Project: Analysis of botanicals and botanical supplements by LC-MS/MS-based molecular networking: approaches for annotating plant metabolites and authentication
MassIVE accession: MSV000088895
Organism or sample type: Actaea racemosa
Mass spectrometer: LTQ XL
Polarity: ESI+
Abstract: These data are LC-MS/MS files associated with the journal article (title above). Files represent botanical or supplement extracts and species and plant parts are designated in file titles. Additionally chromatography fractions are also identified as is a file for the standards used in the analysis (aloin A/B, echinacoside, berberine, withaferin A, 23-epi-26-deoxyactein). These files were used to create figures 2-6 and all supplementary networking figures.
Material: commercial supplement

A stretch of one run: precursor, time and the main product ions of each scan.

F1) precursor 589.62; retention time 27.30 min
589.57=1000;453.20=318;521.34=318;531.58=274;570.95=259;583.98=247;505.15=204;557.48=201;571.62=179;311.25=172;525.36=167;553.52=155;383.61=136;351.46=108;558.45=105;445.43=103;581.08=102;546.07=100;343.57=91;513.15=87;283.20=87;530.60=86;340.33=78;439.09=74;471.17=74;291.18=72;561.79=71;568.32=70

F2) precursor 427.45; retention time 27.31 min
324.50=1000;395.33=720;359.20=503;314.94=357;301.21=351;185.09=253;329.08=219;323.49=153;409.35=127;352.27=123;394.28=110;313.47=102;369.28=75;302.01=72;427.33=70;170.94=67;297.00=66;391.27=64;267.15=58;310.97=55;397.32=53;241.12=46;353.34=44;381.43=42;189.15=41;308.25=40;396.37=40

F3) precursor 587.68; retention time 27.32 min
555.61=1000;587.72=707;519.11=664;529.61=368;530.77=340;569.85=319;564.32=216;383.16=216;545.38=198;454.86=163;567.19=155;499.42=149;578.55=147;533.42=138;481.41=129;369.24=129;457.63=120;537.50=117;568.28=115;570.51=109;433.33=107;579.47=107;329.62=107;326.45=103;532.72=102;341.01=89;264.05=88;261.15=86

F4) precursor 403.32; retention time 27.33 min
371.31=1000;283.26=893;284.30=188;385.34=97

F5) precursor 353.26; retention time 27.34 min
321.30=1000;335.09=473;226.98=407;216.98=390;353.21=312;262.22=301;265.07=276;295.10=265;307.41=233;293.41=178;285.17=174;278.23=155;309.22=118;252.46=101;320.27=91;142.99=88;247.21=88;223.21=64;271.27=64;249.11=55;235.23=53;337.25=52;289.07=52;303.19=52;279.12=51;151.03=50;282.30=49;262.97=46

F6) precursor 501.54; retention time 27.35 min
425.36=1000;455.37=886;426.33=805;483.42=788;469.49=755;382.13=703;501.48=664;443.52=658;329.29=490;412.33=463;439.46=441;283.39=391;311.28=353;325.43=309;170.99=300;413.38=274;399.35=244;310.29=234;298.16=228;227.10=193;241.10=189;440.39=188;384.02=183;410.84=169;441.41=160;396.10=147;486.31=137;457.49=115

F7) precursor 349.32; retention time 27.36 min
349.22=1000;331.29=557;293.20=465;317.25=245;275.30=112;291.46=112;290.86=106;179.01=94;279.42=83;163.14=71;219.28=68;240.40=66;289.17=60;180.94=53;122.89=49;326.09=48;173.09=47;286.94=45;212.47=42;303.34=41;327.72=39;158.86=36;228.38=35;335.15=34;149.12=31;304.41=29;175.36=29;161.06=29

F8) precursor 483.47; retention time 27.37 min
343.22=1000;465.25=948;451.28=809;329.31=744;195.21=571;199.14=260;466.40=222;419.74=184;425.33=164;473.84=139;415.16=134;424.48=133;344.46=115;453.50=113;483.41=109;196.14=105;371.35=102;343.85=96;254.33=88;475.64=84;410.73=82;481.56=75;181.36=74;227.17=70;474.68=68;352.48=68;454.79=67;171.08=67

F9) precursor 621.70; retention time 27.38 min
621.58=1000;589.22=192;485.35=109;499.50=96;553.04=78;561.43=63;447.47=62;501.42=61;554.53=58;461.66=54;283.23=47;569.40=45;603.46=45;576.62=44;571.04=43;500.54=43;343.23=42;314.35=41;540.57=40;221.07=39;597.80=38;495.00=36;598.80=35;478.89=35;311.50=34;563.34=33;586.92=32;437.41=32

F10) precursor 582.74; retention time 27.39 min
447.05=1000;514.98=283;407.60=156;551.57=134;436.99=132;334.37=120;550.74=119;320.15=116;547.16=113;322.42=113;352.47=107;471.90=94;326.69=92;481.14=91;573.53=89;582.54=88;525.12=88;291.10=87;355.30=82;549.80=78;283.68=77;464.75=72;395.24=70;514.36=65;508.30=61;418.36=58;494.45=54;536.35=45

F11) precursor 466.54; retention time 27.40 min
435.30=1000;434.41=877;433.53=680;398.15=641;330.15=586;466.35=578;395.56=417;245.15=353;409.00=328;448.49=275;267.23=251;398.97=250;449.51=205;407.97=195;386.54=178;379.22=163;253.29=160;251.13=152;457.74=144;224.97=131;361.51=127;367.30=124;355.20=117;166.30=116;432.42=114;313.58=112;341.09=107;352.48=106

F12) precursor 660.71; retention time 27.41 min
625.52=1000;642.80=793;627.65=569;592.07=542;405.35=433;628.49=349;643.46=305;644.52=296;641.50=282;629.57=274;660.86=271;270.81=251;632.09=247;645.29=247;315.77=228;599.62=223;601.51=213;353.46=211;603.78=201;576.71=201;423.02=200;376.16=193;598.55=185;623.73=178;646.15=172;295.66=172;557.61=164;619.54=155

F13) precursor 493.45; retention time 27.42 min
425.12=1000;461.50=474;327.28=466;270.34=432;475.36=362;349.42=203;357.03=156;460.75=145;405.21=130;393.43=128;348.79=127;407.33=107;434.68=107;419.05=101;321.32=101;435.47=90;456.91=80;370.10=75;391.63=73;426.30=72;395.38=72;381.35=61;406.30=61;237.06=59;443.29=56;493.14=56;371.22=55;449.28=55

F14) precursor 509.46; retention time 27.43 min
441.17=1000;477.54=673;509.43=351;327.48=286;491.64=277;449.34=248;371.40=240;445.32=199;478.42=195;211.00=181;501.23=180;490.74=178;463.52=178;330.83=161;459.21=154;373.20=147;333.13=146;280.08=141;421.37=133;434.82=116;507.76=114;446.19=114;493.15=110;465.59=89;479.37=81;265.12=80;308.67=79;238.23=75

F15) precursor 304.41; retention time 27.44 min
212.15=1000;271.97=257;287.32=207;286.45=144;273.03=101;246.09=87;237.58=80;90.97=80;249.04=54;256.45=51;213.31=46;219.20=45;220.20=42

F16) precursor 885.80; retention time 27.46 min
825.87=1000;867.10=740;824.69=662;826.86=417;868.03=409;853.93=307;812.02=303;827.96=251;798.07=228;796.82=161;768.94=160;823.05=157;852.86=153;869.08=145;885.56=140;783.90=132;787.34=126;810.90=117;629.74=108;785.22=102;874.80=101;378.75=93;816.30=90;643.95=90;439.33=86;767.44=83;732.50=80;533.65=80

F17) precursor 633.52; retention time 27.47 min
633.69=1000;565.06=308;614.81=301;615.62=204;283.24=202;601.66=190;551.82=172;573.64=164;495.51=160;574.76=136;323.56=126;575.71=124;507.36=113;600.61=96;357.27=95;281.30=95;377.50=93;457.19=89;576.66=88;390.65=85;349.43=82;473.51=81;256.35=81;563.17=77;460.47=75;351.28=75;275.21=73;515.50=70

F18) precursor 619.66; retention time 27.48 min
499.47=1000;619.57=788;500.51=263;309.34=72;545.53=64;540.64=57;587.51=55;601.90=53;361.17=50;363.32=49;583.59=49;603.79=42

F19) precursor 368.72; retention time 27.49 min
368.51=1000;337.36=779;301.29=522;300.31=341;327.26=162;311.24=157;324.52=105;336.38=103;351.13=92;308.10=76;281.27=61;172.33=53;222.91=42;309.24=32

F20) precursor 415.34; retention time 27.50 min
172.01=1000;300.28=404;282.44=155;396.46=132;302.17=93;173.05=90;299.63=79;397.42=74;382.62=66;301.01=61;243.08=52;303.21=44;171.33=43;204.08=42

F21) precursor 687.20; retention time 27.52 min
626.44=1000;668.79=626;630.23=350;655.67=289;627.47=234;651.94=215;641.74=208;654.49=202;669.81=176;619.78=164;625.68=161;603.92=147;618.32=137;678.45=118;677.55=116;642.87=114;407.42=109;557.44=104;640.83=92;599.72=84;351.04=83;664.80=77;251.26=70;628.93=61;510.41=59;585.86=59;659.32=57;558.69=55

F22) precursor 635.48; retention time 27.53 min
617.53=1000;499.24=875;618.49=593;371.39=518;603.49=390;602.75=338;500.51=290;575.57=284;521.04=280;566.67=271;574.41=251;466.51=233;635.60=205;339.78=188;616.55=184;463.35=172;561.45=165;475.83=152;300.10=151;576.61=144;450.57=130;479.74=125;241.29=124;508.17=124;357.20=120;469.36=117;605.56=109;604.86=109

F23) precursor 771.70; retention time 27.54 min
727.50=1000;711.55=577;667.45=489;712.63=334;728.54=264;753.85=141;739.89=117;713.72=115;771.75=87;668.53=84;697.61=65;685.47=60;635.15=57;607.59=56;755.76=51

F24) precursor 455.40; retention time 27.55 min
423.33=1000;329.25=745;387.23=546;436.60=336;315.09=306;437.47=304;422.44=293;381.61=173;250.44=130;424.57=108;367.43=105;365.32=98;355.38=87;269.19=86;199.00=82;319.05=73;438.45=66;369.58=66;245.15=65;397.29=63;309.11=59;388.19=58;341.26=56;323.08=55;299.34=54;170.93=54;270.20=51;395.36=49

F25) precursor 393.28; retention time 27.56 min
393.37=1000;335.35=332;361.39=332;290.30=244;349.12=208;333.16=187;325.22=162;305.41=159;375.46=147;311.29=131;309.11=125;281.19=88;360.30=69;171.95=67;249.23=60;329.19=59;374.46=53;223.19=53;362.37=52;209.25=47;241.18=43;207.19=41;343.48=39;267.32=36;315.21=36;319.22=35;291.26=32;233.28=28

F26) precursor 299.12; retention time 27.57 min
186.19=1000;267.13=942;158.09=937;281.34=793;280.26=695;268.34=630;266.04=516;187.34=449;245.16=366;230.95=322;283.28=273;210.97=272;240.45=243;261.20=212;252.50=203;239.18=167;219.14=166;149.17=137;299.19=136;163.06=135;282.67=128;253.22=124;271.25=120;225.26=119;145.07=106;213.40=99;147.18=99;270.31=94

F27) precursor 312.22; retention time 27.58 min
142.90=1000;279.32=755;293.22=679;294.15=612;251.60=477;280.28=399;283.48=385;253.23=374;312.05=370;281.19=228;185.24=216;120.88=156;209.31=149;224.28=125;276.20=125;254.22=114;197.20=105;158.18=97;173.11=93;89.18=92;252.21=90;175.89=89;268.08=89;269.45=86;265.23=85;235.84=81;135.03=81;186.25=65

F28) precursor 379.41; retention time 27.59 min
311.18=1000;347.26=144;361.22=114;291.24=68;321.27=65;379.43=59

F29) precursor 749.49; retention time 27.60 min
717.78=1000;521.56=654;749.78=565;507.53=548;493.51=522;520.59=448;681.00=423;725.00=362;689.01=342;491.51=324;492.47=285;731.71=266;669.38=222;721.51=219;719.28=208;732.62=198;730.78=195;706.17=191;670.79=186;613.17=181;740.68=181;519.93=170;575.66=162;712.70=151;695.67=146;678.67=140;410.68=138;479.36=131

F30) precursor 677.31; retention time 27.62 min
677.53=1000;619.49=153;608.94=60;659.80=51;370.05=44;617.76=43;503.66=39;644.73=36;491.51=31;540.77=31;530.37=30;669.03=30;635.59=28;255.31=26;595.46=25;658.61=25;605.28=24;547.68=23;408.04=23;641.44=23;365.12=23;645.55=22;615.56=20;563.68=18;307.20=18;646.85=18;489.79=18;283.36=17

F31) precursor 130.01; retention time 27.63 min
99.80=1000;130.05=997;74.00=712;101.89=160;83.87=131;56.95=107;127.90=62;98.00=40

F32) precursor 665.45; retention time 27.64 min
665.66=1000;648.48=618;655.99=571;633.64=545;608.32=508;544.54=485;477.31=456;543.80=431;427.63=383;647.36=369;528.88=289;656.70=280;338.67=271;491.48=253;609.42=215;606.79=205;505.38=198;632.55=189;545.68=187;620.54=183;387.34=180;619.18=169;605.56=151;309.28=144;532.64=132;650.75=127;640.22=125;497.48=125

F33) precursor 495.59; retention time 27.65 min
270.32=1000;495.43=954;427.11=674;463.51=430;435.49=366;437.26=353;439.39=277;477.60=235;327.27=214;462.53=197;428.11=148;328.50=145;271.36=118;289.08=113;199.38=110;183.10=107;390.83=104;359.26=102;169.13=101;464.56=96;461.29=96;381.45=91;343.84=85;369.36=78;337.43=76;423.35=73;431.29=71;323.23=70

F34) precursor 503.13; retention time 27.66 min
471.46=1000;442.42=822;485.58=740;414.44=671;413.25=542;456.33=535;459.24=465;434.87=456;428.37=444;443.51=435;470.53=435;445.49=416;494.34=333;398.57=326;484.52=326;438.02=284;435.50=282;441.38=281;503.43=260;412.44=259;440.26=248;280.95=242;399.38=212;457.47=209;415.30=198;429.35=188;313.26=188;455.21=172

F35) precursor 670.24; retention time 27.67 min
637.43=1000;670.26=663;312.44=580;638.15=467;453.38=464;317.34=455;284.27=362;493.43=355;651.67=346;385.21=322;497.52=319;601.31=298;283.47=274;479.53=260;552.41=212;545.68=211;641.66=207;659.19=187;645.27=169;569.66=163;243.10=155;624.81=147;413.42=143;648.67=130;341.11=125;594.56=120;652.73=116;653.96=116

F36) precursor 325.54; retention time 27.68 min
186.15=1000;293.33=956;307.13=760;325.26=602;265.20=567;279.22=466;294.35=441;292.60=432;257.04=415;267.12=369;290.13=270;225.16=255;251.15=244;281.21=240;308.60=216;289.20=215;250.20=198;241.37=160;227.09=155;252.00=153;221.07=150;189.03=148;237.16=147;310.57=144;233.17=142;181.09=136;208.98=136;257.94=123

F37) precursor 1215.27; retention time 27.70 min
1179.27=1000;1152.94=961;1203.39=688;969.04=635;1146.65=563;971.16=473;1176.61=445;1156.86=414;1154.88=411;1128.02=392;874.96=378;940.93=300;1034.07=271;1071.61=267;855.56=254;1040.69=228;1010.31=227;549.75=214;986.92=204;1182.71=202;927.09=199;1011.03=198;499.43=179;878.09=143;1184.55=139;882.74=135;686.68=128;1039.86=104

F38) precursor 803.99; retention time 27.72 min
772.02=1000;785.94=681;771.29=484;767.97=228;735.74=227;785.14=199;791.83=182;759.88=180;515.53=152;532.33=128;521.37=123;662.19=122;547.49=113;661.40=108;735.00=107;753.31=107;561.61=106;743.88=105;353.18=102;739.28=102;761.15=97;722.49=92;599.90=90;670.96=89;548.43=79;754.07=77;786.81=75;530.30=70

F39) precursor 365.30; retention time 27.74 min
203.01=1000;307.30=724;262.23=510;184.95=509;305.24=443;333.28=438;347.13=411;321.24=155;365.08=151;251.12=124;277.20=115;356.38=86;126.04=83;348.51=81;243.06=78;293.20=58;262.99=55;211.06=51;291.28=47

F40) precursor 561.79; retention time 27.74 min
561.57=1000;529.40=468;493.19=187;546.97=137;249.15=119;543.46=95;544.40=70;281.56=66;545.84=62;499.47=56;503.58=55;253.98=45;311.33=44;530.34=44;445.52=42;208.94=34;335.73=33;403.52=32;473.30=32;515.61=31;325.85=30;334.45=29;487.54=28;435.26=28;502.91=26;307.19=26;419.26=25;534.09=24

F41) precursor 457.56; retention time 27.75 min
457.54=1000;425.33=116;439.40=115;301.15=37;388.96=33;329.24=31;255.05=29;399.36=29;440.92=25;295.16=25;315.08=23;383.43=16;398.29=16;375.51=15;234.97=15;221.26=15;426.26=14;397.21=14;303.40=14;343.06=14;429.00=13;393.44=13;381.30=13;441.69=13;401.47=12;355.31=11;384.65=11;354.40=11

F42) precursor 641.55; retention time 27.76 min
623.50=1000;609.51=591;641.41=312;622.61=232;283.29=162;573.23=141;624.57=104;610.70=89;577.45=83;405.35=71;389.57=65;497.50=60;387.44=60;423.20=59;631.82=57;603.34=54;385.29=52;311.59=49;388.51=48;538.90=45;255.37=44;531.47=44;437.42=43;406.38=43;505.05=42;608.50=40;618.18=40

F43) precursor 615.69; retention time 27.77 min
531.40=1000;179.07=708;363.29=689;279.19=301;532.55=252;195.05=217;364.35=215;179.95=113;615.58=106;597.41=98;583.60=61;263.01=56;598.03=51;280.19=46;196.00=43

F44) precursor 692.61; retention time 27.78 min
659.65=1000;660.61=518;681.13=136;692.56=86;675.71=78;674.65=66;661.62=61;254.31=59;535.26=55;435.38=49;503.70=48

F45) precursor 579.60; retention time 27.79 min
239.02=1000;267.25=485;325.52=198;221.23=137;560.89=128;297.30=119;249.23=111;562.54=98;295.38=89;492.32=87;341.42=80;323.46=78;547.65=77;510.92=69;561.67=64;165.11=64;463.45=54;495.63=54;285.36=54;573.63=53;373.33=53;210.38=51;448.42=50;519.56=49;502.63=44;452.48=43

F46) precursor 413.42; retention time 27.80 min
301.12=1000;413.44=636;338.42=434;381.38=414;329.28=215;188.99=97;380.54=95;394.42=83;383.27=82;395.35=81;345.31=75;170.84=66;244.23=57;330.32=49;354.89=47;299.30=43;287.18=41;339.36=41

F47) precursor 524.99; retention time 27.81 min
493.58=1000;492.89=325;507.45=215;323.52=180;506.45=171;211.11=161;385.39=127;516.26=123;492.06=114;335.32=103;479.54=101;283.17=76;378.71=74;510.30=74;464.35=64;237.26=62;285.38=60;298.57=58;451.29=57;465.38=54;313.36=49;420.39=49;418.88=45;456.03=42;409.43=42;447.36=41;437.17=41

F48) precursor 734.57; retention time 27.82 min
477.32=1000;573.51=168;478.44=159;574.67=94;598.02=68;701.97=67;715.82=64;369.83=59;674.76=53;648.67=47;698.67=42;701.21=42;559.68=41;588.23=40

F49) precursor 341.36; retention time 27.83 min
309.22=1000;273.23=352;296.34=339;285.41=314;323.22=292;253.14=266;209.17=187;341.36=181;267.37=175;197.13=167;310.12=155;210.95=145;281.30=125;183.10=109;144.93=105;324.67=90;266.31=86;123.06=80;326.09=79;319.02=76;279.27=75;109.01=74;305.24=74;238.29=71;284.16=62;136.95=61;213.08=60;134.80=57

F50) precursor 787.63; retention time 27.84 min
726.70=1000;727.84=902;769.70=472;754.85=452;728.92=348;787.79=273;755.98=226;739.50=214;770.77=168;719.10=159;650.76=150;768.54=130;351.42=126;751.85=124;699.35=119;686.76=111;725.03=109;672.80=108;729.64=102;525.52=98;713.70=86;781.46=83;750.57=79;712.82=77;587.48=72;643.87=67;697.64=67;685.05=65

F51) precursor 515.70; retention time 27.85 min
515.53=1000;447.06=733;483.39=436;329.06=413;455.62=401;439.32=394;401.37=263;413.35=249;497.49=239;482.53=232;385.34=212;391.49=199;411.16=186;378.79=173;457.41=162;400.62=159;469.46=157;443.28=150;441.21=148;467.57=144;440.22=141;429.19=130;427.30=130;472.39=123;484.25=118;448.08=112;471.66=106;415.40=103
